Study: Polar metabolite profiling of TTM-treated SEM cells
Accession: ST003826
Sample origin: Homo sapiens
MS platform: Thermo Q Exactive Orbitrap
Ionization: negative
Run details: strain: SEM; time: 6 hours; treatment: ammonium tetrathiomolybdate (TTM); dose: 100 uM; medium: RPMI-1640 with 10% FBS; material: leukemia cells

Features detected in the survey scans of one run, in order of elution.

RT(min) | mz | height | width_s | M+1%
9.99 | 357.046 | 1.6e6 | 27 | 18
9.99 | 257.981 | 1.5e6 | 6 | -
9.99 | 256.046 | 1.4e6 | 23 | -
9.99 | 353.072 | 1.0e6 | 32 | -
9.99 | 442.120 | 6.8e5 | 15 | -
9.99 | 228.014 | 5.9e5 | 16 | -
9.99 | 268.030 | 5.7e5 | 22 | -
9.99 | 348.056 | 5.3e5 | 21 | -
9.99 | 613.141 | 3.8e5 | 14 | -
9.99 | 236.049 | 3.4e5 | 20 | -
9.99 | 260.992 | 3.3e5 | 13 | -
9.99 | 385.041 | 3.0e5 | 14 | -
9.99 | 325.067 | 2.9e5 | 10 | -
9.99 | 296.041 | 2.5e5 | 17 | -
9.99 | 360.093 | 2.4e5 | 16 | -
9.99 | 203.067 | 2.4e5 | 6 | -
10.01 | 264.072 | 3.5e6 | 28 | -
10.01 | 222.061 | 3.1e6 | 18 | -
10.01 | 287.040 | 1.9e6 | 30 | -
10.01 | 337.105 | 1.2e6 | 18 | -
10.01 | 302.533 | 1.2e6 | 15 | -
10.01 | 98.025 | 4.8e5 | 68 | -
10.01 | 390.104 | 3.9e5 | 20 | -
10.01 | 404.083 | 3.4e5 | 41 | -
10.01 | 329.120 | 2.8e5 | 7 | -
10.01 | 151.040 | 2.5e5 | 8 | -
10.01 | 135.945 | 2.2e5 | 58 | -
10.03 | 145.050 | 6.6e5 | 20 | -
10.03 | 351.102 | 5.0e5 | 14 | -
10.03 | 279.071 | 4.3e5 | 20 | -
10.03 | 347.041 | 3.5e5 | 22 | -
10.03 | 352.088 | 2.3e5 | 20 | -
10.05 | 219.014 | 9.1e5 | 13 | -
10.05 | 347.122 | 7.7e5 | 21 | -
10.05 | 186.038 | 6.6e5 | 21 | -
10.05 | 164.049 | 4.0e5 | 20 | -
10.05 | 428.064 | 3.8e5 | 15 | -
10.05 | 375.092 | 3.2e5 | 25 | -
10.05 | 210.040 | 2.8e5 | 28 | -
10.05 | 393.103 | 2.5e5 | 12 | -
10.05 | 238.035 | 2.4e5 | 16 | -
10.07 | 250.056 | 2.1e6 | 25 | -
10.07 | 336.074 | 1.6e6 | 12 | -
10.07 | 423.078 | 1.4e6 | 23 | -
10.07 | 303.035 | 1.2e6 | 53 | -
10.07 | 220.046 | 8.8e5 | 28 | -
10.07 | 73.029 | 6.5e5 | 18 | -
10.07 | 335.078 | 5.4e5 | 8 | -
10.07 | 294.082 | 4.7e5 | 48 | -
10.07 | 191.056 | 3.8e5 | 68 | -
10.07 | 103.040 | 3.7e5 | 20 | -
10.07 | 265.075 | 3.4e5 | 27 | -
10.07 | 319.048 | 3.3e5 | 12 | -
10.07 | 441.088 | 2.9e5 | 10 | -
10.07 | 288.044 | 2.6e5 | 29 | -
10.09 | 365.072 | 1.3e6 | 52 | -
10.09 | 316.067 | 1.3e6 | 14 | -
10.09 | 321.064 | 1.3e6 | 20 | 18
10.09 | 269.030 | 7.9e5 | 54 | -
10.09 | 361.017 | 6.1e5 | 8 | -
10.09 | 225.040 | 5.7e5 | 20 | -
10.09 | 168.990 | 5.3e5 | 12 | -
10.09 | 386.072 | 5.0e5 | 56 | -
10.09 | 435.095 | 4.8e5 | 15 | -
10.09 | 258.038 | 4.2e5 | 13 | -
10.09 | 183.012 | 3.0e5 | 30 | -
10.09 | 434.094 | 2.9e5 | 30 | -
10.09 | 406.099 | 2.7e5 | 22 | -
10.09 | 438.125 | 2.6e5 | 9 | -
10.09 | 755.077 | 2.5e5 | 6 | -
10.09 | 130.022 | 2.3e5 | 16 | -
10.09 | 156.030 | 2.0e5 | 8 | -
10.11 | 228.051 | 3.2e6 | 16 | 11
10.11 | 231.014 | 3.2e6 | 22 | 11
10.11 | 290.051 | 1.7e6 | 17 | 27
10.11 | 308.062 | 2.1e5 | 6 | -
10.13 | 280.067 | 2.3e6 | 13 | -
10.13 | 252.072 | 1.9e6 | 16 | -
10.13 | 202.072 | 4.7e5 | 29 | -
10.13 | 453.088 | 3.8e5 | 28 | -
10.13 | 266.998 | 2.7e5 | 30 | -
10.13 | 157.050 | 2.6e5 | 42 | -
10.13 | 392.083 | 2.6e5 | 45 | -
10.13 | 416.083 | 2.5e5 | 20 | -
10.13 | 398.072 | 2.5e5 | 18 | -
10.13 | 170.046 | 2.3e5 | 40 | -
10.13 | 199.990 | 2.1e5 | 8 | -
10.13 | 411.077 | 2.1e5 | 10 | -
10.13 | 310.057 | 2.1e5 | 6 | -
10.15 | 291.071 | 1.4e6 | 13 | -
10.15 | 193.014 | 1.2e6 | 12 | -
10.15 | 249.042 | 8.6e5 | 10 | -
10.15 | 163.017 | 5.1e5 | 17 | -
10.15 | 230.066 | 4.9e5 | 39 | -
10.15 | 331.067 | 4.1e5 | 9 | -
10.15 | 218.038 | 4.0e5 | 17 | -
10.15 | 213.004 | 3.6e5 | 18 | -
10.15 | 336.093 | 3.3e5 | 46 | -
10.15 | 333.082 | 2.9e5 | 36 | -
10.15 | 446.093 | 2.4e5 | 9 | -
